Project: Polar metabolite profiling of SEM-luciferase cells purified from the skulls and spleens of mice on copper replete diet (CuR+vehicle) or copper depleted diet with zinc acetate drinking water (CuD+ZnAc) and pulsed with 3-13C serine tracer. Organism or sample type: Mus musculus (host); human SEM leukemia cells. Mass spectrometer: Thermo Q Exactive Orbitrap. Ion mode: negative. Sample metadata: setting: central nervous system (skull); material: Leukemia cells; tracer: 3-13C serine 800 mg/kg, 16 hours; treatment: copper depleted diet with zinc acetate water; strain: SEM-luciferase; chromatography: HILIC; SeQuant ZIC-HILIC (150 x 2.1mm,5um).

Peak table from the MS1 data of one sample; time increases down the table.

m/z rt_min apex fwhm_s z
98.949 0.06 5.2e5 20 -
135.945 0.28 3.5e6 16 -
175.025 0.38 2.5e6 18 -
416.844 0.38 1.3e5 90 -
135.946 0.40 3.4e6 5 -
175.025 0.47 2.3e6 13 -
400.870 0.49 2.1e5 94 -
135.946 0.65 3.5e6 8 -
140.979 0.71 3.5e5 97 -
350.977 0.75 2.2e5 46 -
135.946 0.77 3.8e6 14 -
125.901 0.79 3.5e5 21 -
135.946 0.94 3.9e6 5 -
182.932 0.94 2.0e5 86 -
178.935 0.94 1.9e5 85 -
80.012 0.96 8.5e5 169 -
166.958 0.96 4.9e5 122 -
139.976 0.98 3.6e5 111 -
114.937 1.00 3.2e5 9 -
203.987 1.00 1.4e5 90 -
82.041 1.00 1.2e5 11 -
107.037 1.02 4.3e5 5 -
163.063 1.02 2.7e5 6 -
121.052 1.02 2.4e5 6 -
122.036 1.02 1.6e5 6 -
351.013 1.12 3.0e5 86 -
366.988 1.12 1.1e5 81 -
162.961 1.14 1.4e6 97 -
188.940 1.14 7.2e5 86 -
204.914 1.14 5.3e5 89 -
114.937 1.14 3.1e5 8 -
171.961 1.14 1.7e5 83 -
122.968 1.16 1.3e6 107 -
125.900 1.18 2.6e5 14 -
92.026 1.25 1.1e5 44 -
132.057 1.31 1.4e6 7 -
171.068 1.31 8.5e5 5 -
107.037 1.31 8.3e5 7 -
163.063 1.31 6.6e5 7 -
148.052 1.31 5.9e5 7 -
